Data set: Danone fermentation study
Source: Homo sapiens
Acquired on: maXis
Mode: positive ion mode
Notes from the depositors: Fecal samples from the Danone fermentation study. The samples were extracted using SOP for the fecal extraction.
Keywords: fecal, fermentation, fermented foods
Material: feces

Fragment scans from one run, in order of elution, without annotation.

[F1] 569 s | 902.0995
(81.031 2) (87.044 6) (115.076 3) (159.137 2) (200.125 3) (203.129 3) (229.141 3) (255.160 2) (258.164 6) (878.605 5) (879.097 11) (879.601 7) (899.116 26) (899.309 2) (899.615 24) (900.133 18) (900.502 3) (902.100 100)

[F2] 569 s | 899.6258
(87.045 71) (145.085 13) (203.127 14) (533.336 15) (764.182 14) (841.589 19) (841.914 34) (842.255 26) (842.581 19) (855.594 15) (878.596 52) (879.094 55) (879.595 31) (896.614 16) (896.675 22) (897.135 15) (897.641 28) (899.620 100)

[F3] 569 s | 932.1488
(117.092 10) (145.088 2) (175.134 4) (233.173 3) (337.110 3) (459.295 3) (487.327 2) (621.418 2) (735.482 2) (928.189 2) (928.698 2) (928.980 2) (929.165 16) (929.667 18) (929.826 3) (930.160 5) (930.633 20) (932.145 100)

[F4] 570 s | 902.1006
(87.044 13) (175.134 2) (203.126 3) (255.159 3) (814.539 2) (842.587 2) (849.572 2) (850.067 5) (878.593 6) (879.096 9) (879.594 5) (880.113 2) (899.117 24) (899.270 2) (899.622 22) (900.129 16) (900.327 3) (902.097 100)

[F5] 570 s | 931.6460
(101.073 2) (115.074 2) (117.089 3) (273.193 2) (337.115 2) (487.317 2) (505.343 2) (563.370 2) (679.453 5) (761.586 2) (844.056 2) (844.564 3) (928.163 4) (928.620 3) (929.171 18) (929.587 2) (929.676 12) (931.643 100)

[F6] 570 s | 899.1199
(87.043 100) (203.125 21) (341.196 10) (587.554 10) (841.581 13) (841.927 15) (842.241 13) (878.597 55) (879.094 45) (879.580 15) (880.122 11) (894.700 22) (895.707 25) (896.087 10) (896.624 30) (896.694 13) (897.134 14) (899.120 79)

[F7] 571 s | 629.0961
(81.030 4) (99.081 3) (117.092 7) (175.131 3) (186.122 4) (190.898 5) (215.144 4) (247.828 3) (259.216 3) (273.183 4) (389.259 3) (438.280 3) (447.291 4) (572.839 3) (621.455 3) (626.448 3) (627.443 6) (629.095 100)

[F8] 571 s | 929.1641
(115.076 10) (117.093 33) (175.133 19) (233.173 10) (244.164 10) (302.218 11) (505.331 11) (512.026 9) (621.422 18) (761.577 11) (762.561 9) (795.550 9) (853.580 9) (854.577 11) (926.709 28) (927.185 14) (927.641 9) (929.168 100)

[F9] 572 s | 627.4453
(99.081 48) (108.086 32) (115.075 37) (117.091 67) (175.131 46) (186.124 47) (190.901 87) (215.145 76) (244.172 33) (273.186 46) (286.855 41) (305.860 57) (306.206 32) (325.210 41) (350.212 36) (447.292 46) (621.429 32) (625.499 100)

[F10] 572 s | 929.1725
(101.094 14) (117.092 11) (157.124 9) (175.135 15) (233.175 9) (505.346 11) (533.317 8) (621.415 8) (679.457 13) (844.064 8) (853.567 9) (903.187 8) (924.598 10) (924.706 8) (926.705 13) (927.193 10) (927.620 9) (929.165 100)

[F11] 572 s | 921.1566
(101.097 39) (117.091 100) (157.126 28) (159.140 26) (175.133 99) (186.124 38) (215.148 49) (233.176 56) (244.167 93) (273.187 54) (302.208 37) (505.336 29) (621.423 36) (622.430 27) (677.980 34) (789.998 43) (917.125 72) (917.623 41)

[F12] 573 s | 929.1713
(99.079 15) (117.090 29) (157.124 13) (175.130 20) (233.172 21) (339.109 11) (389.254 13) (447.308 17) (563.381 18) (621.427 15) (679.465 17) (737.503 15) (795.547 13) (853.593 10) (854.584 18) (925.654 18) (927.653 18) (929.168 100)

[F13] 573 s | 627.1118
(115.074 38) (117.089 100) (186.124 72) (215.143 47) (244.168 31) (247.832 46) (273.186 37) (286.857 20) (317.177 22) (325.218 33) (389.252 36) (438.312 20) (563.376 28) (583.393 24) (621.423 39) (624.428 20) (625.402 22) (625.501 50)

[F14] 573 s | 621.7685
(117.093 23) (118.096 12) (186.123 10) (190.901 9) (233.181 17) (273.190 15) (291.218 13) (313.210 10) (342.212 13) (371.742 13) (438.287 13) (447.295 12) (545.866 11) (573.359 14) (574.395 10) (618.741 10) (619.369 100) (619.444 26)

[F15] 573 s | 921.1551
(99.082 46) (117.090 93) (157.103 39) (159.136 40) (175.132 74) (215.144 76) (233.172 52) (244.165 53) (273.189 100) (331.233 40) (389.258 80) (621.424 45) (679.451 48) (789.985 73) (917.125 65) (917.627 49) (918.972 47) (919.636 42)

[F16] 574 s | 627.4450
(81.033 33) (117.093 47) (173.119 22) (175.131 31) (186.126 34) (244.167 27) (247.834 25) (267.173 60) (313.199 21) (331.237 35) (409.280 25) (429.288 20) (467.810 20) (505.332 20) (555.373 25) (621.421 30) (625.397 26) (625.502 100)

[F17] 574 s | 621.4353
(81.030 17) (99.083 15) (108.087 20) (115.076 14) (117.091 42) (175.131 19) (228.822 12) (247.832 26) (267.176 18) (331.216 12) (409.266 17) (467.300 16) (505.339 14) (573.360 14) (618.429 13) (618.744 13) (619.362 100) (619.435 26)

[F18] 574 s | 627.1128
(81.031 33) (99.081 51) (101.096 34) (117.090 68) (186.124 40) (190.899 45) (215.140 24) (233.177 40) (247.833 60) (267.181 42) (306.201 28) (380.246 30) (505.330 45) (513.252 31) (563.368 36) (621.425 29) (625.399 58) (625.504 100)

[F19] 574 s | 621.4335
(81.032 26) (117.090 17) (157.127 10) (186.125 12) (267.178 28) (337.106 15) (371.248 13) (389.256 19) (438.294 13) (448.302 14) (496.338 14) (505.334 10) (618.403 15) (618.754 9) (619.073 17) (619.308 10) (619.369 100) (619.452 24)

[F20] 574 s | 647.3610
(117.092 4) (244.169 3) (335.929 2) (337.105 100) (338.111 7) (339.108 2) (644.469 4) (647.366 27)

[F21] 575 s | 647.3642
(233.178 2) (337.105 100) (338.107 6) (644.457 3) (645.506 3) (647.365 22)

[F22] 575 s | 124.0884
(84.043 3) (124.087 100)

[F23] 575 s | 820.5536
(101.096 7) (117.090 10) (157.121 6) (175.131 9) (235.163 11) (293.199 7) (337.103 14) (764.192 10) (764.528 21) (764.864 15) (765.194 8) (798.035 6) (798.560 6) (816.557 8) (817.570 13) (818.078 27) (818.584 36) (820.556 100)

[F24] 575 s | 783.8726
(81.031 9) (87.046 11) (99.079 12) (117.090 7) (175.131 7) (363.919 7) (422.290 5) (429.277 6) (445.235 6) (451.277 6) (525.351 9) (780.230 7) (780.894 6) (781.205 20) (781.536 35) (781.882 41) (782.210 12) (783.872 100)

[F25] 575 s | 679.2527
(142.936 4) (337.105 47) (338.109 8) (365.137 100) (366.137 22) (367.143 6) (675.462 2) (677.407 13)

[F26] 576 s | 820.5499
(117.092 5) (235.161 6) (291.213 7) (337.107 5) (338.109 5) (764.193 14) (764.532 13) (764.848 12) (765.542 5) (769.532 4) (797.554 8) (798.574 6) (816.614 5) (817.703 5) (818.032 5) (818.080 13) (818.575 25) (820.552 100)

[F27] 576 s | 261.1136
(80.953 100) (90.979 47) (116.974 57) (251.913 57) (256.899 82)

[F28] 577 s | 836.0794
(81.031 14) (87.046 17) (117.089 24) (175.133 21) (273.199 14) (337.102 24) (380.247 15) (554.370 14) (583.396 18) (783.198 25) (783.512 23) (783.881 29) (784.203 29) (833.096 32) (833.602 19) (833.652 15) (834.109 14) (836.075 100)

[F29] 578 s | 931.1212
(81.030 2) (87.044 11) (145.085 3) (563.377 2) (621.433 3) (622.422 3) (679.464 2) (907.619 5) (908.110 6) (908.620 4) (909.109 4) (926.656 2) (927.683 2) (928.145 28) (928.642 23) (929.164 30) (929.466 3) (931.124 100)

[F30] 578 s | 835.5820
(87.044 9) (99.080 9) (117.091 11) (157.118 9) (233.181 7) (337.115 8) (363.909 11) (496.335 12) (505.327 9) (525.850 7) (782.859 10) (783.185 7) (783.529 14) (783.878 8) (784.546 9) (833.097 18) (833.609 20) (835.575 100)

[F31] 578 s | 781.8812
(87.044 42) (99.080 55) (117.091 25) (175.130 30) (176.138 24) (186.128 32) (305.871 30) (365.143 21) (438.287 28) (467.303 27) (487.323 32) (619.396 25) (776.204 19) (777.532 19) (778.529 36) (779.517 53) (780.230 39) (781.885 100)

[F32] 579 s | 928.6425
(81.031 8) (87.043 39) (88.046 8) (99.080 8) (200.118 10) (203.130 11) (261.163 11) (475.283 8) (515.322 8) (679.451 10) (850.059 9) (907.629 23) (908.114 36) (908.620 33) (925.647 27) (926.164 15) (926.656 12) (928.642 100)

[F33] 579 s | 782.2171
(87.045 78) (99.082 100) (117.091 66) (175.131 35) (200.123 62) (233.173 50) (295.861 51) (305.876 46) (383.283 38) (438.283 61) (496.333 57) (554.379 38) (563.370 45) (679.464 42) (737.492 74) (778.524 41) (779.531 52) (780.562 42)

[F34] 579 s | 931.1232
(87.044 12) (101.097 1) (106.018 2) (117.090 1) (169.083 2) (233.175 1) (319.213 1) (487.318 1) (843.559 1) (907.613 8) (908.123 8) (908.624 5) (909.136 2) (927.183 1) (928.144 25) (928.647 33) (929.148 22) (931.124 100)

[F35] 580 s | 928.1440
(87.044 71) (117.091 10) (159.133 7) (203.128 13) (291.216 7) (337.110 7) (447.287 11) (878.581 8) (880.599 8) (885.142 9) (907.616 58) (908.128 26) (908.614 28) (909.117 8) (925.618 11) (925.679 26) (926.170 26) (928.138 100)

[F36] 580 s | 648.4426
(81.031 2) (215.145 4) (254.962 2) (284.300 4) (337.105 100) (338.109 14) (361.241 3) (632.634 8) (633.643 4) (645.495 2) (646.438 3) (646.930 2) (648.445 32)

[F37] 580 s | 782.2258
(87.042 51) (175.132 37) (186.123 37) (325.220 25) (365.232 26) (389.252 26) (447.299 45) (467.305 42) (525.345 40) (525.863 27) (679.472 33) (737.511 33) (779.525 42) (779.562 43) (779.886 27) (780.527 33) (780.589 28) (782.227 100)

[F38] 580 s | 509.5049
(142.940 36) (160.951 4) (226.214 4) (253.266 8) (254.249 61) (255.251 8) (271.275 21) (272.275 8) (272.962 3) (281.300 7) (282.281 55) (283.282 17) (299.304 21) (300.313 3) (506.327 4) (506.533 3) (507.330 6) (509.507 100)

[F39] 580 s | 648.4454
(175.134 3) (186.125 2) (266.287 4) (284.293 4) (337.104 100) (338.109 10) (632.629 3) (646.439 3) (646.919 2) (648.445 25)

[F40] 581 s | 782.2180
(87.044 27) (117.092 41) (157.123 22) (175.133 44) (215.148 17) (273.188 18) (305.861 23) (409.269 20) (438.297 19) (554.373 27) (621.433 24) (661.455 20) (737.511 22) (775.222 19) (779.554 43) (779.894 27) (780.252 19) (782.220 100)

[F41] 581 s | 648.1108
(81.032 3) (115.074 4) (117.091 4) (175.135 4) (215.144 3) (244.172 2) (266.283 3) (284.289 5) (335.186 3) (337.033 2) (337.104 100) (338.110 12) (389.265 2) (632.636 13) (633.638 4) (645.509 3) (646.418 5) (648.111 58)

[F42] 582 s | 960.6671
(81.032 8) (175.135 3) (247.159 3) (337.111 5) (447.303 2) (563.386 3) (679.465 2) (927.054 3) (956.178 3) (956.684 5) (957.667 5) (958.196 19) (958.323 4) (958.575 3) (958.685 32) (958.768 3) (959.104 3) (960.667 100)

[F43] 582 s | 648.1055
(81.032 2) (117.089 3) (175.132 3) (186.121 4) (215.146 4) (233.174 2) (266.283 4) (273.189 2) (284.290 4) (302.303 3) (337.053 5) (337.105 100) (338.109 13) (366.374 2) (632.635 10) (633.633 3) (646.438 5) (648.109 53)

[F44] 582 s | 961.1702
(99.079 2) (117.093 4) (291.210 2) (302.706 3) (337.103 3) (679.452 3) (795.579 2) (853.579 2) (957.162 2) (957.664 7) (957.997 4) (958.185 14) (958.606 2) (958.694 20) (958.768 2) (959.189 7) (959.667 17) (961.169 100)

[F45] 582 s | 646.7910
(81.032 10) (117.090 10) (157.105 5) (175.127 7) (186.122 6) (215.145 7) (233.175 5) (244.167 8) (266.295 5) (273.191 5) (284.297 12) (284.872 5) (337.104 100) (338.110 5) (409.274 5) (505.337 5) (614.619 6) (632.636 19)

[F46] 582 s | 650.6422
(266.282 2) (284.294 4) (337.103 100) (338.107 16) (339.122 2) (632.633 6) (633.634 3) (647.435 9) (647.764 8) (648.108 44) (648.444 45) (648.777 33) (649.109 18) (650.645 11)

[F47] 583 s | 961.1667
(87.044 2) (117.089 5) (175.132 3) (233.182 2) (365.142 3) (679.455 3) (854.586 2) (931.125 2) (956.982 3) (957.169 2) (957.334 2) (957.655 3) (958.188 14) (958.690 24) (959.118 2) (959.192 10) (959.665 13) (961.167 100)

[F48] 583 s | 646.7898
(81.031 4) (117.093 8) (175.130 8) (186.122 10) (215.147 5) (233.172 9) (247.833 5) (248.156 4) (266.286 6) (284.295 9) (313.193 5) (337.024 4) (337.104 100) (338.114 5) (389.263 4) (409.268 4) (632.639 12) (633.637 5)

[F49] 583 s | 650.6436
(266.286 2) (267.290 3) (284.296 7) (337.104 100) (338.106 18) (339.110 5) (632.627 7) (633.638 4) (646.927 2) (647.445 9) (647.678 3) (647.769 3) (648.109 68) (648.442 74) (648.777 43) (649.112 17) (650.649 10)

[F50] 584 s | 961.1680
(115.076 2) (117.094 2) (563.381 2) (621.404 2) (679.460 3) (795.538 2) (911.623 2) (957.320 2) (957.648 2) (957.681 2) (957.741 2) (958.004 2) (958.097 2) (958.185 14) (958.690 17) (959.190 12) (959.662 13) (961.168 100)

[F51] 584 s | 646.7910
(81.031 6) (117.091 15) (175.131 9) (215.147 5) (233.168 5) (244.166 11) (247.830 5) (266.286 5) (273.185 7) (273.699 4) (284.294 5) (302.213 5) (337.053 5) (337.105 100) (338.110 7) (505.325 6) (632.629 11) (646.794 5)

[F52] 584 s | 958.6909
(115.075 20) (157.124 22) (175.131 14) (233.176 15) (255.226 16) (337.103 22) (389.248 16) (447.282 13) (563.385 23) (621.411 16) (735.477 15) (853.583 15) (872.575 23) (873.076 15) (954.749 15) (955.722 13) (956.696 13) (958.696 100)

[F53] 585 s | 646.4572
(99.080 13) (117.089 15) (175.134 13) (186.125 15) (215.147 9) (233.174 9) (244.165 9) (247.827 11) (267.181 15) (291.213 12) (302.207 11) (313.201 12) (337.105 100) (561.369 8) (621.409 8) (632.633 16) (644.453 8) (646.458 13)

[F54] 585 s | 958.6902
(81.031 20) (87.045 12) (117.090 28) (175.134 16) (273.184 12) (313.205 12) (447.305 12) (505.332 19) (621.424 23) (622.429 12) (679.452 25) (795.548 12) (854.590 13) (873.094 13) (873.598 12) (955.719 12) (957.158 20) (958.691 100)

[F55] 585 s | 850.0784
(87.043 10) (142.938 9) (157.124 7) (233.174 7) (257.170 7) (293.700 6) (565.417 7) (783.885 7) (805.542 8) (846.575 13) (846.660 6) (847.105 21) (847.249 13) (847.513 7) (847.595 31) (847.683 9) (848.087 15) (850.077 100)

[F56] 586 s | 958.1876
(117.091 35) (215.150 17) (337.111 12) (447.296 13) (621.424 21) (737.521 15) (795.555 21) (853.573 14) (872.570 19) (873.083 23) (899.266 20) (911.639 13) (936.613 12) (936.659 12) (937.130 14) (955.708 22) (956.222 17) (958.181 100)

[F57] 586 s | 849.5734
(81.031 8) (87.041 5) (101.071 9) (157.119 7) (243.046 5) (262.180 5) (337.100 6) (603.410 5) (797.565 5) (805.536 7) (805.590 6) (827.074 9) (835.582 5) (845.572 14) (847.098 34) (847.227 5) (847.601 29) (849.573 100)

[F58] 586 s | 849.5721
(87.042 9) (99.079 5) (115.078 4) (157.124 6) (186.128 4) (365.134 7) (805.539 5) (826.580 5) (827.071 6) (829.055 5) (845.618 5) (846.088 6) (846.567 4) (846.605 4) (847.101 17) (847.599 36) (847.709 4) (849.573 100)

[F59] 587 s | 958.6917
(87.043 26) (99.080 14) (117.091 35) (337.105 15) (389.250 17) (447.291 14) (503.323 11) (621.410 13) (679.454 27) (737.503 24) (795.552 20) (853.579 15) (937.139 12) (955.681 14) (956.204 13) (956.679 14) (957.162 26) (958.695 100)

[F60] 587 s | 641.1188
(81.031 71) (87.043 67) (99.079 94) (117.090 88) (175.133 82) (186.124 79) (215.143 88) (233.176 85) (244.170 65) (267.175 100) (313.197 43) (337.104 73) (351.228 50) (380.246 47) (389.249 62) (447.290 45) (621.413 45) (638.427 53)

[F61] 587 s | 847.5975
(87.044 22) (117.094 13) (157.122 21) (365.140 16) (563.411 15) (679.458 15) (798.058 13) (805.518 24) (826.566 39) (827.075 41) (827.563 24) (843.561 66) (844.051 55) (844.576 100) (845.056 33) (845.583 44) (845.675 26) (847.608 35)

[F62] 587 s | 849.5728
(87.044 4) (157.121 5) (206.145 4) (337.104 6) (805.536 4) (826.562 8) (827.080 4) (828.090 4) (845.595 8) (846.129 4) (846.313 4) (846.597 11) (847.095 20) (847.246 4) (847.597 34) (847.700 6) (847.816 5) (849.575 100)

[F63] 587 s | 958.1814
(81.031 26) (87.044 24) (175.133 14) (203.127 12) (505.333 12) (563.374 11) (737.500 15) (795.568 13) (853.574 21) (872.591 11) (936.635 12) (937.115 12) (954.674 14) (955.170 18) (955.683 13) (955.752 14) (956.203 12) (958.186 100)

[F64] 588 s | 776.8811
(87.046 48) (101.095 45) (117.092 100) (157.123 61) (175.133 55) (305.871 53) (380.254 48) (389.251 47) (409.267 45) (438.789 46) (447.298 58) (467.312 52) (496.332 67) (496.834 54) (554.370 45) (563.379 51) (612.411 45) (737.507 42)

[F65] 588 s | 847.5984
(81.033 27) (157.119 16) (206.141 16) (337.102 20) (797.573 21) (805.531 22) (806.518 16) (808.008 23) (827.076 39) (843.562 100) (844.050 74) (844.566 55) (845.029 16) (845.100 63) (845.587 71) (845.665 20) (846.096 18) (847.592 92)

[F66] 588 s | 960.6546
(87.045 7) (117.092 1) (337.103 2) (621.419 1) (679.468 2) (795.540 1) (936.638 2) (937.137 4) (956.237 1) (956.717 1) (957.161 16) (957.317 2) (957.661 18) (957.988 2) (958.179 19) (958.689 14) (959.086 2) (960.662 100)

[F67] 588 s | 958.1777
(87.044 48) (117.089 14) (157.122 17) (175.133 20) (233.176 12) (621.437 17) (737.505 19) (795.544 15) (853.583 10) (908.118 11) (911.630 15) (936.634 16) (937.135 14) (937.634 16) (938.152 12) (954.691 12) (955.185 10) (958.189 100)

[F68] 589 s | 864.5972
(87.045 10) (115.078 10) (117.089 10) (157.124 7) (175.127 9) (255.230 12) (261.110 7) (582.411 7) (784.215 7) (841.914 11) (860.582 22) (860.917 41) (861.249 33) (861.598 15) (861.677 7) (862.115 23) (862.639 20) (864.602 100)

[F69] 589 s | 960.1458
(87.044 11) (175.130 2) (203.126 2) (313.203 2) (337.098 2) (447.285 2) (505.344 2) (506.339 2) (936.637 6) (937.147 7) (937.647 4) (955.676 3) (956.683 2) (957.165 28) (957.668 32) (958.093 4) (958.179 30) (960.142 100)

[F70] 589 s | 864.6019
(117.089 6) (159.136 6) (337.112 7) (581.417 6) (596.894 5) (699.469 5) (783.540 6) (860.252 16) (860.585 50) (860.921 39) (861.252 13) (861.599 6) (861.717 8) (861.942 5) (862.099 6) (862.638 10) (862.902 5) (864.603 100)

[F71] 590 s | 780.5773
(87.044 62) (115.076 49) (117.091 51) (175.132 48) (215.146 47) (380.246 43) (389.251 66) (409.269 51) (438.291 44) (467.312 52) (496.334 100) (496.838 46) (505.338 39) (525.352 47) (525.850 48) (583.397 44) (679.464 56) (737.507 43)

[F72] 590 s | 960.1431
(81.030 2) (87.044 8) (291.222 2) (337.103 2) (389.249 2) (447.291 2) (563.385 2) (679.457 2) (737.510 2) (795.543 3) (936.636 6) (937.139 7) (937.635 4) (938.159 2) (957.167 23) (957.666 26) (958.170 23) (960.144 100)

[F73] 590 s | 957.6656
(87.044 89) (203.128 13) (261.174 20) (621.421 10) (679.465 14) (737.514 18) (853.585 10) (854.599 16) (912.652 8) (936.643 36) (937.131 36) (937.625 9) (938.139 16) (938.647 11) (954.682 10) (955.196 9) (955.695 17) (957.666 100)

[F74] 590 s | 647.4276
(81.032 5) (87.043 4) (99.081 3) (117.091 6) (175.132 4) (186.123 6) (200.119 3) (247.832 4) (248.162 4) (267.177 5) (337.061 3) (337.104 100) (338.107 8) (438.288 4) (447.301 4) (467.806 3) (563.378 3) (647.431 43)
